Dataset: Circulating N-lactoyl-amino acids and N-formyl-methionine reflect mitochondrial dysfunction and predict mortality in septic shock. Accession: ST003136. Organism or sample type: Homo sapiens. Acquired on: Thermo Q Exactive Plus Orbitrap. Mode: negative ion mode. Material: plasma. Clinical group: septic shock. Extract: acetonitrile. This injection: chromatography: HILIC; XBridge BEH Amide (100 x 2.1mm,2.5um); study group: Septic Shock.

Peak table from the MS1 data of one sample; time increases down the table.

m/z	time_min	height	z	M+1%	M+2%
391.667	2.14	6.0e4	-	-	-
449.082	2.14	5.3e4	-	-	-
118.911	2.14	4.7e4	-	-	-
378.002	2.14	4.5e4	-	-	-
493.108	2.14	4.1e4	-	-	-
248.768	2.14	3.9e4	-	-	-
391.026	2.14	3.9e4	-	-	-
346.106	2.14	3.8e4	-	-	-
495.106	2.14	3.6e4	-	-	-
266.918	2.14	3.6e4	-	-	-
557.187	2.14	3.6e4	-	-	-
147.030	2.14	3.4e4	-	-	-
419.799	2.14	3.1e4	-	-	-
184.823	2.16	5.1e5	-	-	-
160.843	2.16	5.0e5	-	-	-
158.845	2.16	2.3e5	-	-	-
296.687	2.16	1.8e5	-	-	-
186.077	2.16	1.7e5	-	-	-
177.870	2.16	1.6e5	-	-	-
216.898	2.16	9.0e4	-	-	-
220.894	2.16	8.5e4	-	-	-
243.766	2.16	8.4e4	-	-	-
300.091	2.16	6.3e4	-	-	-
203.903	2.16	5.9e4	-	-	-
207.899	2.16	5.9e4	-	-	-
196.801	2.16	5.7e4	-	-	-
228.073	2.16	4.9e4	-	-	-
284.733	2.16	4.5e4	-	-	-
241.040	2.16	3.5e4	-	-	-
276.820	2.16	3.2e4	-	-	-
442.054	2.16	2.9e4	-	-	-
72.993	2.18	3.8e5	-	-	-
198.799	2.18	1.2e5	-	-	-
574.252	2.18	1.0e5	1	29	96
176.850	2.18	6.9e4	-	-	-
200.797	2.18	6.2e4	-	-	-
257.078	2.18	5.5e4	-	-	-
377.108	2.18	4.5e4	-	-	-
117.046	2.18	4.1e4	-	-	-
78.922	2.18	3.9e4	-	-	-
447.066	2.18	3.1e4	-	-	-
78.922	2.20	1.0e5	-	-	-
197.057	2.20	5.9e4	-	-	-
529.180	2.20	5.0e4	-	-	-
333.653	2.20	3.9e4	-	-	-
451.098	2.20	3.6e4	-	-	-
379.106	2.20	3.0e4	-	-	-
232.975	2.22	4.0e5	-	-	-
230.977	2.22	3.8e5	-	-	-
114.986	2.22	2.6e5	-	-	-
413.054	2.22	1.2e5	1	30	-
355.168	2.22	1.2e5	2	40	-
451.080	2.22	6.6e4	-	-	-
194.057	2.22	4.2e4	-	-	-
101.028	2.22	4.2e4	-	-	-
410.016	2.22	4.1e4	-	-	-
429.095	2.22	3.4e4	-	-	-
264.921	2.22	3.1e4	-	-	-
73.030	2.24	5.8e5	-	-	-
336.160	2.24	4.5e5	2	38	-
212.075	2.24	3.5e5	-	-	-
111.020	2.24	2.9e5	-	-	-
288.637	2.24	1.9e5	-	-	-
135.045	2.24	1.3e5	-	-	-
411.056	2.24	1.2e5	-	-	-
91.056	2.24	9.0e4	-	-	-
301.683	2.24	8.1e4	-	-	-
105.038	2.24	7.4e4	-	-	-
425.082	2.24	6.7e4	-	-	-
167.851	2.24	6.1e4	-	-	-
124.040	2.24	5.5e4	-	-	-
343.086	2.24	5.1e4	-	-	-
80.941	2.24	4.8e4	-	-	-
365.091	2.24	4.5e4	-	-	-
220.767	2.24	4.4e4	-	-	-
157.014	2.24	4.3e4	-	-	-
531.179	2.24	4.2e4	-	-	-
300.200	2.24	3.6e4	-	-	-
132.067	2.24	3.5e4	-	-	-
261.007	2.24	3.2e4	-	-	-
496.718	2.24	2.9e4	-	-	-
200.031	2.26	2.7e5	-	-	-
461.137	2.26	6.4e4	-	-	-
305.679	2.26	5.9e4	-	-	-
138.875	2.26	4.6e4	-	-	-
401.064	2.26	4.4e4	-	-	-
136.877	2.26	4.3e4	-	-	-
176.002	2.26	3.9e4	-	-	-
656.273	2.26	3.5e4	-	-	-
171.848	2.26	3.0e4	-	-	-
285.708	2.26	2.9e4	-	-	-
156.042	2.28	2.1e5	-	-	-
580.362	2.28	1.8e5	1	30	-
113.061	2.28	1.5e5	-	-	-
459.139	2.28	7.9e4	-	-	-
335.152	2.28	6.0e4	-	-	-
115.015	2.28	5.6e4	-	-	-
579.350	2.28	5.6e4	-	-	-
399.066	2.28	5.2e4	-	-	-
250.739	2.28	4.6e4	-	-	-
363.093	2.28	4.0e4	-	-	-
287.706	2.28	3.3e4	-	-	-
255.620	2.28	3.0e4	-	-	-
319.005	2.30	7.7e5	1	10	97
130.066	2.30	7.2e5	-	-	-
316.019	2.30	1.1e5	-	-	-
318.017	2.30	1.1e5	-	-	-
199.134	2.30	8.1e4	-	-	-
439.234	2.30	7.1e4	-	-	-
84.029	2.30	4.5e4	-	-	-
144.045	2.30	3.9e4	-	-	-
183.139	2.30	3.8e4	-	-	-
106.047	2.30	3.3e4	-	-	-
596.358	2.30	3.2e4	-	-	-
165.894	2.30	3.2e4	-	-	-
554.346	2.32	9.5e5	1	29	6
195.066	2.32	2.9e5	1	12	-
174.044	2.32	1.1e5	-	-	-
106.044	2.32	9.6e4	-	-	-
480.309	2.32	7.0e4	-	-	-
113.019	2.32	6.1e4	-	-	-
478.295	2.32	5.6e4	-	-	-
524.279	2.32	5.6e4	-	-	-
301.769	2.32	4.1e4	-	-	-
233.155	2.32	4.1e4	-	-	-
485.313	2.32	2.9e4	-	-	-
139.051	2.34	1.4e5	-	-	-
578.347	2.34	1.3e5	-	-	-
536.286	2.34	1.1e5	2	73	-
183.027	2.34	1.0e5	-	-	-
143.046	2.34	8.0e4	-	-	-
426.055	2.34	7.5e4	-	-	-
345.156	2.34	6.1e4	-	-	-
341.111	2.34	5.1e4	-	-	-
173.036	2.34	3.9e4	-	-	-
120.057	2.34	3.8e4	-	-	-
540.331	2.34	3.5e4	-	-	-
176.072	2.34	3.5e4	-	-	-
167.083	2.36	6.5e5	1	9	5
239.079	2.36	5.9e5	1	11	-
309.208	2.36	8.6e4	-	-	-
370.637	2.36	6.6e4	-	-	-
101.021	2.36	5.0e4	-	-	-
622.211	2.36	5.0e4	-	-	-
223.134	2.36	3.9e4	-	-	-
143.021	2.36	3.7e4	-	-	-
205.010	2.36	3.1e4	-	-	-
156.067	2.36	3.1e4	-	-	-
94.005	2.36	3.0e4	-	-	-
275.056	2.38	3.8e5	1	11	31
129.019	2.38	1.8e5	-	-	-
537.331	2.38	1.7e5	1	29	-
125.047	2.38	1.2e5	-	-	-
199.109	2.38	9.2e4	-	-	-
140.072	2.38	5.7e4	-	-	-
224.060	2.38	5.5e4	-	-	-
228.161	2.38	5.4e4	-	-	-
552.331	2.38	4.9e4	-	-	-
148.077	2.38	4.7e4	-	-	-
227.060	2.38	4.3e4	-	-	-
259.130	2.38	3.9e4	-	-	-
149.047	2.38	3.3e4	-	-	-
367.140	2.38	2.9e4	-	-	-
130.066	2.40	8.6e5	-	-	-
113.024	2.40	5.2e5	1	6	-
217.031	2.40	7.1e4	-	-	-
106.041	2.40	7.0e4	-	-	-
160.040	2.40	6.0e4	-	-	-
302.074	2.40	5.6e4	-	-	-
249.063	2.40	4.3e4	-	-	-
175.051	2.40	3.5e4	-	-	-
94.981	2.42	6.5e5	-	-	-
181.054	2.42	5.0e5	-	-	-
241.075	2.42	3.8e5	1	11	-
99.007	2.42	1.2e5	-	-	-
163.043	2.42	8.4e4	-	-	-
299.611	2.42	7.6e4	-	-	-
158.061	2.42	3.5e4	-	-	-
578.199	2.42	3.3e4	-	-	-
226.049	2.42	3.2e4	-	-	-
110.036	2.45	1.2e5	-	-	-
255.822	2.45	1.1e5	-	-	-
257.819	2.45	1.0e5	-	-	-
127.001	2.45	8.9e4	-	-	-
197.808	2.45	5.5e4	-	-	-
195.811	2.45	4.4e4	-	-	-
169.834	2.45	4.0e4	-	-	-
255.160	2.45	3.9e4	-	-	-
100.986	2.45	3.0e4	-	-	-
271.166	2.45	2.9e4	-	-	-
132.868	2.45	2.9e4	-	-	-
103.004	2.47	3.2e5	-	-	-
263.044	2.47	9.6e4	-	-	-
132.020	2.47	3.6e4	-	-	-
123.012	2.49	2.0e5	-	-	-
181.018	2.49	1.6e5	-	-	-
623.304	2.49	1.4e5	-	-	-
74.025	2.49	8.9e4	-	-	-
614.210	2.49	7.7e4	-	-	-
110.025	2.49	4.1e4	-	-	-
